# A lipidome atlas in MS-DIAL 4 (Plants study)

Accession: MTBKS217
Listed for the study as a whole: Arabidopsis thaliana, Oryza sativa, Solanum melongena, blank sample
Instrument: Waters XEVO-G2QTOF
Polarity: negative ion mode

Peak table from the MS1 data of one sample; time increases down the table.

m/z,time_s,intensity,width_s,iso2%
847.488,152,2.8e2,5,-
748.454,152,2.6e2,2,-
101.934,153,6.3e2,2,-
124.053,153,4.5e2,3,-
129.938,153,3.3e2,1,-
199.806,153,2.5e2,3,-
142.882,153,3.2e2,2,-
847.471,153,2.8e2,2,-
747.445,153,5.5e2,3,-
259.817,153,3.3e2,2,-
112.997,153,2.8e2,3,-
134.036,153,2.7e2,4,-
747.454,153,5.3e2,3,-
774.472,153,4.6e2,3,-
842.480,153,2.7e2,3,-
144.881,153,2.6e2,3,-
691.428,154,4.1e2,2,-
663.413,154,3.8e2,3,-
249.978,154,2.4e2,3,-
693.452,154,5.2e2,2,-
868.506,154,4.0e2,6,-
696.445,155,4.6e2,2,-
872.526,155,3.6e2,2,-
136.053,155,3.4e2,2,-
843.484,155,3.1e2,5,-
123.056,156,5.3e2,1,-
634.409,156,2.9e2,2,-
916.578,156,3.7e2,1,-
182.836,156,2.7e2,2,-
174.955,157,3.9e2,1,-
997.576,157,3.8e2,2,-
197.809,157,5.5e2,5,-
195.810,157,4.8e2,5,-
136.050,157,2.9e2,3,-
150.067,157,2.6e2,1,-
842.498,157,4.0e2,3,-
129.936,157,3.3e2,1,-
259.814,157,2.9e2,2,-
115.921,157,2.6e2,2,-
125.034,157,2.5e2,2,-
869.514,158,5.7e2,2,-
965.506,158,3.9e2,2,-
966.492,158,2.6e2,2,-
871.485,158,4.8e2,3,-
297.871,158,3.6e2,2,-
299.865,158,3.4e2,4,-
213.882,159,2.7e2,2,-
122.034,159,2.7e2,2,-
221.842,159,5.9e2,10,-
669.455,159,4.1e2,2,-
968.554,159,3.0e2,1,-
841.488,159,6.2e2,7,-
1003.554,159,4.2e2,1,-
695.465,160,5.7e2,18,-
259.819,160,3.4e2,8,-
357.881,160,3.2e2,3,-
153.869,160,3.2e2,2,-
798.472,160,4.6e2,4,-
872.478,160,3.8e2,2,-
136.053,160,2.5e2,3,-
159.976,160,6.1e2,6,-
850.495,160,2.8e2,1,-
231.934,160,2.5e2,4,-
134.894,161,3.1e2,2,-
398.136,161,6.8e2,3,-
671.469,161,6.5e2,15,-
424.166,161,4.7e2,2,-
200.853,161,4.0e2,2,-
442.081,161,3.4e2,2,-
199.804,161,3.0e2,6,-
379.158,162,6.2e2,4,-
400.132,162,4.1e2,3,-
502.085,162,3.4e2,2,-
156.982,162,3.0e2,7,-
1112.557,163,4.4e2,5,-
1027.587,163,2.8e2,4,-
1053.593,163,2.5e2,4,-
696.474,164,3.1e2,10,-
733.484,164,3.6e2,4,-
1081.558,165,6.6e2,5,-
1082.575,165,3.6e2,3,-
1085.506,165,3.0e2,5,-
1111.538,165,5.1e2,5,-
1129.543,165,3.8e2,4,-
673.477,165,2.7e2,3,-
195.812,166,2.8e2,5,-
134.036,166,3.0e2,10,-
949.544,166,2.8e2,5,-
1111.552,166,4.8e2,2,-
854.516,166,4.4e2,3,-
855.530,166,3.3e2,2,-
197.807,167,4.6e2,3,-
695.462,167,4.5e2,3,-
221.847,167,4.3e2,1,-
226.899,167,3.6e2,2,-
142.882,167,3.3e2,5,-
833.499,167,3.2e2,3,-
758.463,167,3.0e2,2,-
123.056,167,2.5e2,2,-
195.809,168,4.3e2,3,-
695.474,168,5.3e2,3,-
830.483,168,4.0e2,3,-
760.482,168,6.2e2,2,-
297.872,168,3.4e2,3,-
124.048,168,2.8e2,4,-
221.844,169,4.8e2,3,-
399.925,169,3.3e2,2,-
1013.581,169,3.4e2,1,-
828.510,169,2.9e2,2,-
261.777,169,2.6e2,2,-
148.049,169,2.4e2,3,-
774.469,169,6.2e2,3,-
322.717,169,3.7e2,3,-
129.936,169,2.5e2,3,-
261.891,170,4.3e2,2,-
757.468,170,6.6e2,6,-
259.820,170,3.9e2,2,-
231.928,170,2.8e2,4,-
503.396,170,3.4e2,2,-
110.033,170,3.3e2,1,-
697.481,170,3.1e2,2,-
144.881,171,3.9e2,8,-
696.474,171,3.5e2,2,-
197.808,171,5.4e2,4,-
852.489,171,4.1e2,2,-
946.598,171,2.7e2,4,-
200.860,171,4.4e2,3,-
695.473,172,4.1e2,2,-
124.052,172,3.8e2,4,-
357.880,172,3.2e2,3,-
199.803,172,3.1e2,6,-
854.516,172,2.5e2,1,-
115.920,172,2.4e2,2,-
825.493,172,5.9e2,2,-
697.487,172,3.3e2,1,-
945.586,173,6.6e2,3,-
923.562,173,3.5e2,1,-
837.525,173,2.8e2,2,-
669.451,173,4.5e2,6,-
868.502,173,4.2e2,2,-
949.509,173,3.3e2,2,-
123.058,173,3.0e2,9,-
695.459,173,5.2e2,4,-
671.469,174,5.9e2,8,-
953.559,174,3.2e2,2,-
693.453,174,4.3e2,6,-
116.928,174,4.2e2,6,-
124.050,174,4.8e2,3,-
144.881,174,3.0e2,6,-
384.163,174,6.4e2,5,-
125.034,174,4.5e2,2,-
476.086,174,4.3e2,3,-
805.515,174,4.0e2,4,-
759.489,174,3.5e2,8,-
376.128,174,3.3e2,3,-
221.843,175,6.7e2,6,-
997.576,175,4.3e2,4,-
477.087,175,2.5e2,2,-
903.477,175,2.5e2,3,-
923.455,175,2.4e2,2,-
1015.583,175,5.2e2,6,-
136.051,175,3.6e2,7,-
478.081,175,3.7e2,2,-
403.164,175,3.6e2,3,-
401.162,175,3.5e2,3,-
187.940,175,2.5e2,5,-
315.836,175,2.5e2,3,-
127.048,175,2.5e2,2,-
672.473,175,2.4e2,2,-
840.544,176,6.3e2,3,-
400.157,176,5.8e2,2,-
969.578,176,5.0e2,2,-
200.859,176,3.6e2,2,-
694.455,176,2.8e2,4,-
998.587,176,2.8e2,3,-
1000.602,176,2.5e2,2,-
195.810,176,5.0e2,1,-
150.070,176,3.1e2,4,-
999.580,176,2.6e2,2,-
134.038,177,3.4e2,7,-
357.167,177,2.8e2,2,-
322.716,177,2.6e2,3,-
199.805,177,2.6e2,3,-
849.523,178,4.8e2,5,-
788.509,178,4.4e2,5,-
947.478,179,6.5e2,6,-
893.534,179,4.3e2,3,-
874.539,179,2.8e2,7,-
923.449,179,6.6e2,6,40
865.537,179,6.1e2,5,-
873.556,179,4.3e2,5,-
875.536,179,3.2e2,6,-
909.470,180,4.5e2,6,-
838.536,181,4.8e2,7,-
828.503,181,4.7e2,3,-
829.521,181,4.4e2,5,-
832.509,181,2.7e2,5,-
124.053,181,2.7e2,8,-
137.006,181,2.6e2,6,-
200.865,182,2.5e2,6,-
